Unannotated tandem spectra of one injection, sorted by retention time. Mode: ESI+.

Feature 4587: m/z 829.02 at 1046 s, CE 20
#Peak m/z | int
515.02 | 100
433.01 | 76
501.00 | 63
829.01 | 51
269.01 | 38
665.01 | 38
419.00 | 33
679.02 | 23
351.01 | 21
583.00 | 19
516.02 | 12
597.02 | 12
747.01 | 11
666.02 | 9
434.01 | 7
502.01 | 7

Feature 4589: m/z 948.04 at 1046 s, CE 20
#Peak m/z | int
515.02 | 100
433.01 | 70
269.00 | 46
679.02 | 40
761.03 | 30
597.02 | 29
925.02 | 18
843.03 | 17
516.02 | 16
501.00 | 15

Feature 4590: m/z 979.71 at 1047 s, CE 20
#Peak m/z | int
515.02 | 100
433.01 | 56
679.02 | 43
269.00 | 40
597.02 | 38
843.02 | 26
761.02 | 25
516.02 | 23
501.00 | 22

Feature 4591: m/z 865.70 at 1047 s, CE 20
#Peak m/z | int
515.02 | 100
269.00 | 69
433.01 | 66
597.02 | 37
679.02 | 32
501.00 | 25
516.02 | 18
761.02 | 17
843.03 | 15

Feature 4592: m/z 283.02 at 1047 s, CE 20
#Peak m/z | int
105.00 | 100
119.01 | 50

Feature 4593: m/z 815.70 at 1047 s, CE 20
#Peak m/z | int
515.02 | 100
269.01 | 57
433.01 | 53
679.02 | 28
597.02 | 25
351.01 | 16
187.00 | 15
761.03 | 14
516.02 | 12
434.02 | 12

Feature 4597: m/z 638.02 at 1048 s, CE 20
#Peak m/z | int
269.00 | 100
433.01 | 61
515.01 | 53
187.00 | 27
597.02 | 17
105.00 | 16
351.01 | 13
434.02 | 7
270.01 | 7
516.02 | 7

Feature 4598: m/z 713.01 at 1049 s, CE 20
#Peak m/z | int
269.00 | 100
433.01 | 78
515.01 | 75
501.00 | 25
187.00 | 19
419.00 | 17
351.01 | 16
597.02 | 15
254.99 | 13
679.02 | 13
516.02 | 12
583.00 | 10
434.02 | 10
105.00 | 8
665.01 | 6
270.01 | 6
517.02 | 5

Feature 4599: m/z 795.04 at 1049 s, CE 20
#Peak m/z | int
515.02 | 100
433.01 | 69
269.00 | 66
597.02 | 34
501.00 | 25
679.02 | 19
419.00 | 18
351.01 | 14
665.01 | 14
516.02 | 14
583.00 | 13
187.00 | 11
747.02 | 10
761.03 | 10
254.99 | 7
434.01 | 7
502.00 | 6

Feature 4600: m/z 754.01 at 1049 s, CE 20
#Peak m/z | int
515.01 | 100
433.01 | 94
269.00 | 87
501.00 | 37
597.02 | 32
351.01 | 23
418.99 | 21
679.03 | 17
583.00 | 15
187.00 | 15
516.02 | 14
665.01 | 13
434.02 | 10
105.00 | 10
254.99 | 9
747.01 | 7
270.01 | 7
598.02 | 6
517.02 | 5

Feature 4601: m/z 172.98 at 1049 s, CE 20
#Peak m/z | int
105.00 | 100
90.98 | 63
70.07 | 57
116.07 | 18

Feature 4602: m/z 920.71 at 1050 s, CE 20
#Peak m/z | int
515.02 | 100
433.01 | 51
597.02 | 49
679.02 | 36
843.03 | 29
761.03 | 27
269.00 | 24
516.02 | 13
501.00 | 7
680.03 | 6
351.01 | 6
598.02 | 6
844.04 | 6
829.01 | 5
434.01 | 5
762.03 | 5

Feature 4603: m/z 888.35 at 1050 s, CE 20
#Peak m/z | int
515.02 | 100
433.01 | 65
269.00 | 59
597.03 | 40
516.02 | 28
679.02 | 23
843.03 | 19

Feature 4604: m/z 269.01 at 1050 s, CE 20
#Peak m/z | int
105.00 | 100
187.00 | 9

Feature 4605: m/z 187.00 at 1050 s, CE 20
#Peak m/z | int
105.00 | 100

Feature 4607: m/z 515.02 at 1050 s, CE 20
#Peak m/z | int
269.00 | 100
187.00 | 78
105.00 | 46
433.01 | 37
351.01 | 11
515.01 | 9
270.01 | 7

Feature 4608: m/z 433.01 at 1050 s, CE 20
#Peak m/z | int
105.00 | 100
187.00 | 62
269.00 | 61
270.01 | 4

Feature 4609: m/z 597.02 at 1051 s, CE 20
#Peak m/z | int
269.00 | 100
433.01 | 37
187.00 | 35
515.02 | 29
105.00 | 15
270.01 | 6
351.01 | 6
597.02 | 5
434.02 | 5
516.02 | 4

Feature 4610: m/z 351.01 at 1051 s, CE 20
#Peak m/z | int
105.00 | 100
187.00 | 38
269.00 | 19

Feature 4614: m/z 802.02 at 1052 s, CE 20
#Peak m/z | int
515.02 | 100
433.01 | 69
269.00 | 49
597.02 | 34
679.02 | 25
761.03 | 17
516.02 | 12
351.01 | 11
187.00 | 9
598.02 | 7
434.01 | 6

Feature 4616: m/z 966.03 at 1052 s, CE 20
#Peak m/z | int
515.02 | 100
433.01 | 54
679.02 | 47
843.03 | 40
597.02 | 39
761.03 | 28
925.03 | 27
269.00 | 24
516.02 | 20
351.01 | 10
762.03 | 10
680.03 | 9
598.02 | 9
434.02 | 9
966.04 | 8
844.03 | 8
926.04 | 7

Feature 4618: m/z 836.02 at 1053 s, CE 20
#Peak m/z | int
515.02 | 100
433.01 | 73
269.01 | 54
597.02 | 30
501.00 | 25
679.02 | 24
665.01 | 17
829.02 | 13
761.02 | 13
583.00 | 12
516.02 | 12
419.00 | 12
351.01 | 11
434.02 | 11
747.01 | 9
187.00 | 8
598.03 | 7
680.02 | 6
254.99 | 5

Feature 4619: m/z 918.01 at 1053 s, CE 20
#Peak m/z | int
515.02 | 100
433.01 | 56
269.00 | 34
597.02 | 33
679.02 | 28
843.03 | 25
761.02 | 21
501.00 | 18
747.01 | 14
829.01 | 13
583.00 | 11
516.02 | 10
665.01 | 9
418.99 | 9
911.02 | 7
351.01 | 7
434.02 | 6

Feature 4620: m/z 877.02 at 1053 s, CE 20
#Peak m/z | int
515.02 | 100
433.01 | 72
269.01 | 48
597.02 | 38
679.02 | 27
501.00 | 24
761.03 | 20
829.01 | 17
747.01 | 16
583.00 | 15
843.03 | 15
665.01 | 15
516.02 | 14
418.99 | 11
351.01 | 10
598.03 | 8
434.02 | 8

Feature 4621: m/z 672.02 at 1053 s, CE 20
#Peak m/z | int
269.00 | 100
433.01 | 55
515.02 | 45
501.00 | 19
187.00 | 18
419.00 | 13
351.01 | 12
597.02 | 12
254.99 | 11
105.00 | 11
270.01 | 7
434.02 | 7
665.01 | 7
516.02 | 6
583.01 | 6

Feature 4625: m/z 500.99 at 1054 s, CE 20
#Peak m/z | int
269.00 | 100
187.00 | 83
105.00 | 57
254.99 | 40
419.00 | 34
433.01 | 23
172.98 | 12
351.01 | 11
336.99 | 7
270.01 | 6
501.00 | 6

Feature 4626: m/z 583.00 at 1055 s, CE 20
#Peak m/z | int
269.00 | 100
187.00 | 41
254.99 | 34
433.01 | 32
419.00 | 30
501.00 | 29
105.00 | 20
515.01 | 13
270.01 | 8
351.01 | 5
583.01 | 5

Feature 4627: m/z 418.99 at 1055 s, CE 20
#Peak m/z | int
105.00 | 100
187.00 | 47
269.00 | 42
254.99 | 27
172.99 | 11
90.98 | 8

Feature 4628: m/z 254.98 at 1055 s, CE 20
#Peak m/z | int
105.00 | 100
90.98 | 21
187.00 | 5
172.99 | 4

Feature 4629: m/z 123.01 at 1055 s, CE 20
#Peak m/z | int
81.04 | 100

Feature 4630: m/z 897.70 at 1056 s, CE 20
#Peak m/z | int
515.01 | 100
433.01 | 64
269.00 | 45
597.02 | 43
761.03 | 34
679.03 | 29
843.03 | 24
516.02 | 18

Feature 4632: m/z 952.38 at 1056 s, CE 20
#Peak m/z | int
515.02 | 100
433.01 | 70
679.02 | 41
269.01 | 39
597.02 | 35
843.03 | 27
761.03 | 22
925.04 | 17
516.02 | 14

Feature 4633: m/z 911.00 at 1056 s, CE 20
#Peak m/z | int
515.02 | 100
433.01 | 75
597.02 | 48
911.01 | 47
501.00 | 43
583.01 | 34
269.00 | 32
747.01 | 28
679.02 | 26
665.01 | 25
829.01 | 17
419.00 | 15
761.03 | 14

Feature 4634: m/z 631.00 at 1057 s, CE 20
#Peak m/z | int
269.00 | 100
433.01 | 53
515.02 | 37
187.00 | 29
501.00 | 23
419.00 | 17
254.99 | 16
105.00 | 15
351.01 | 12
597.02 | 10
583.00 | 7
516.02 | 7
434.02 | 6
270.01 | 6

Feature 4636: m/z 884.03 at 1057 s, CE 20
#Peak m/z | int
515.02 | 100
433.01 | 44
679.02 | 41
597.02 | 38
843.03 | 32
761.03 | 31
269.01 | 24
516.02 | 15
844.04 | 9
680.02 | 7
598.02 | 7
351.01 | 6
762.03 | 6
434.02 | 5

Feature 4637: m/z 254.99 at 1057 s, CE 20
#Peak m/z | int
105.00 | 100
90.98 | 23
187.00 | 5
172.98 | 4

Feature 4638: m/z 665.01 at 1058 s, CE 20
#Peak m/z | int
269.00 | 100
501.00 | 60
515.02 | 56
433.01 | 49
254.99 | 31
419.00 | 29
665.01 | 22
351.01 | 22
187.00 | 18
583.00 | 11
502.01 | 9
105.00 | 9
270.01 | 8
516.02 | 7
336.99 | 6
434.02 | 5
597.02 | 4

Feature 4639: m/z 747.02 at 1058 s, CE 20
#Peak m/z | int
269.00 | 100
433.01 | 94
515.02 | 62
501.00 | 50
583.01 | 49
419.00 | 43
747.01 | 33
597.02 | 28
254.99 | 22
351.01 | 19
665.00 | 18
434.02 | 14
187.00 | 14
584.01 | 8
502.00 | 7
516.02 | 7
270.01 | 7
679.03 | 6
420.00 | 6
598.03 | 6

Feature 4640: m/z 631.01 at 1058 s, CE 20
#Peak m/z | int
269.00 | 100
433.01 | 47
515.02 | 40
187.00 | 23
105.00 | 19
501.00 | 18
351.01 | 14
418.99 | 13
254.99 | 13
597.02 | 11
583.00 | 9
270.01 | 8
516.02 | 6
434.02 | 5

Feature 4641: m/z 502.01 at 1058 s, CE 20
#Peak m/z | int
269.00 | 100
187.00 | 78
105.00 | 65
254.99 | 41
419.00 | 28
433.01 | 16
172.99 | 11
351.01 | 9
336.99 | 7
270.01 | 6
188.01 | 4

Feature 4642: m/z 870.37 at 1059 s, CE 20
#Peak m/z | int
515.02 | 100
433.01 | 80
269.00 | 57
597.02 | 33
679.03 | 28
843.03 | 25
501.00 | 17
516.02 | 16
351.01 | 14
761.02 | 14
419.00 | 13

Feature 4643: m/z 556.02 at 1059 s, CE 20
#Peak m/z | int
269.00 | 100
187.00 | 49
433.01 | 41
105.00 | 37
515.02 | 31
351.01 | 10
270.01 | 6
434.02 | 5
516.02 | 4

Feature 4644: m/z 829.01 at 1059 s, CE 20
#Peak m/z | int
515.02 | 100
433.01 | 85
501.00 | 67
829.02 | 54
269.00 | 43
665.01 | 41
419.00 | 28
679.02 | 21
516.02 | 19
583.01 | 17
597.02 | 17
351.01 | 16
434.02 | 9
666.01 | 8
254.99 | 8
502.00 | 8
747.02 | 8

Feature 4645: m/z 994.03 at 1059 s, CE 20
#Peak m/z | int
515.02 | 100
665.00 | 47
829.02 | 45
679.02 | 38
597.02 | 37
501.00 | 34
433.02 | 32
843.03 | 30
761.03 | 24
269.01 | 21
747.01 | 17
583.00 | 16

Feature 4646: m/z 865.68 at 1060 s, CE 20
#Peak m/z | int
515.02 | 100
433.01 | 74
269.00 | 63
679.02 | 38
597.02 | 30
501.00 | 23
843.03 | 22
761.03 | 21
516.02 | 14
351.01 | 12
434.02 | 12

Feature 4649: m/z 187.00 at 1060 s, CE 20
#Peak m/z | int
105.00 | 100

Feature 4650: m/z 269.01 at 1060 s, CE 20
#Peak m/z | int
105.00 | 100
187.00 | 10

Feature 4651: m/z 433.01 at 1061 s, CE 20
#Peak m/z | int
105.00 | 100
269.00 | 58
187.00 | 55

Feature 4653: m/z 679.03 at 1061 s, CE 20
#Peak m/z | int
269.01 | 100
515.02 | 81
433.01 | 55
679.02 | 24
351.01 | 17
187.00 | 15
516.02 | 12
597.02 | 12
105.00 | 8
434.02 | 7
270.01 | 6

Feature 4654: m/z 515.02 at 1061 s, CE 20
#Peak m/z | int
269.00 | 100
187.00 | 79
105.00 | 53
433.01 | 32
351.01 | 11
515.01 | 8
270.01 | 6

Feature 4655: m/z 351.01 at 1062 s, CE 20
#Peak m/z | int
105.00 | 100
187.00 | 38
269.00 | 19

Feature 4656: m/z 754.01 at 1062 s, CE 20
#Peak m/z | int
515.02 | 100
269.01 | 98
433.01 | 81
501.00 | 35
597.02 | 28
679.02 | 28
419.00 | 21
351.01 | 17
516.02 | 17
187.00 | 14
665.01 | 13
583.00 | 11
434.02 | 10
747.01 | 9
254.99 | 9
270.01 | 8
105.00 | 8
502.00 | 5
598.02 | 5

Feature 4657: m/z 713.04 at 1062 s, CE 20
#Peak m/z | int
269.01 | 100
433.01 | 73
515.02 | 65
501.00 | 24
419.00 | 22
597.02 | 18
187.00 | 17
351.01 | 16
679.02 | 13
254.99 | 12
583.00 | 11
105.00 | 10
516.02 | 9
665.01 | 8
434.02 | 7
270.01 | 6

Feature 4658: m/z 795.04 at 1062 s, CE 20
#Peak m/z | int
515.02 | 100
433.01 | 86
269.00 | 76
597.02 | 32
501.00 | 31
583.00 | 20
679.02 | 18
516.02 | 17
351.01 | 16
187.00 | 14
418.99 | 13
665.01 | 11
761.03 | 10
434.01 | 10
598.02 | 9
747.01 | 9
270.01 | 8
254.99 | 7

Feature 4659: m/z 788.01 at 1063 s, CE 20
#Peak m/z | int
515.02 | 100
269.00 | 94
433.01 | 90
597.02 | 38
501.00 | 21
679.02 | 20
761.02 | 16
434.02 | 16
418.99 | 15
351.00 | 15
516.02 | 14
187.00 | 13

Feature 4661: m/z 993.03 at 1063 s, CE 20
#Peak m/z | int
515.02 | 100
993.03 | 61
679.03 | 44
665.01 | 40
433.01 | 39
501.00 | 34
829.01 | 33
597.02 | 30
761.03 | 25
843.03 | 24
269.00 | 23
747.01 | 23

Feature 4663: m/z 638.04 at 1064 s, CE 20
#Peak m/z | int
269.00 | 100
433.01 | 59
515.02 | 52
187.00 | 27
105.00 | 18
597.02 | 14
351.01 | 13
270.01 | 8
516.02 | 7
434.02 | 7

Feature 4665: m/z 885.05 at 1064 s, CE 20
#Peak m/z | int
515.02 | 100
433.01 | 50
269.00 | 36
597.02 | 34
679.02 | 27
761.03 | 22
843.02 | 21
516.02 | 11
351.01 | 8
680.03 | 7
844.03 | 7
434.02 | 6
598.03 | 5
762.02 | 5

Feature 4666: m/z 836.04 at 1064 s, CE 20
#Peak m/z | int
515.02 | 100
269.00 | 65
433.01 | 61
679.02 | 26
501.00 | 25
597.02 | 24
761.03 | 18
829.02 | 14
351.01 | 13
419.00 | 13
516.02 | 12
434.02 | 11
583.00 | 11
665.01 | 11
747.00 | 9
254.99 | 7
187.00 | 6
830.02 | 6

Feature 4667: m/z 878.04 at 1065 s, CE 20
#Peak m/z | int
515.02 | 100
433.01 | 51
269.00 | 41
597.02 | 27
679.02 | 27
829.02 | 20
761.03 | 20
501.00 | 19
843.03 | 15
747.01 | 14
665.01 | 12
516.02 | 10
583.00 | 10
419.00 | 10

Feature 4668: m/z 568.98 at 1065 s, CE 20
#Peak m/z | int
269.01 | 100
187.00 | 79
419.00 | 57
254.99 | 54

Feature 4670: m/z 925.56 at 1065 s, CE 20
#Peak m/z | int
515.01 | 100
597.02 | 56
433.01 | 48
679.02 | 39
761.03 | 30
843.03 | 27
269.00 | 22
516.02 | 15
598.02 | 9
680.03 | 7
844.03 | 7
434.02 | 6
762.03 | 6
517.02 | 6

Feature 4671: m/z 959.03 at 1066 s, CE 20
#Peak m/z | int
515.01 | 100
433.01 | 53
597.02 | 48
679.02 | 39
269.00 | 37
761.02 | 29
501.00 | 26
829.02 | 23
843.02 | 22
925.03 | 22
911.01 | 22
959.03 | 19
516.02 | 18
747.01 | 18

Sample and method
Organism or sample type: Homo sapiens
Acquired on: Bruker Impact II QqTOF
Preparation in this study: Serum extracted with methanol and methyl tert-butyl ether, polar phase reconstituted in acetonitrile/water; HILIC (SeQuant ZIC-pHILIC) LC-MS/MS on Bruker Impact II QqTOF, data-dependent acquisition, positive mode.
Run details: material: serum; method: HILIC; SeQuant ZIC-pHILIC Column; Bruker Impact II QqTOF; clinical group: compensated NAFLD-related cirrhosis; chromatography: HILIC; SeQuant ZIC-pHILIC Column
Dataset: Cirrhosis-related metabolomics study
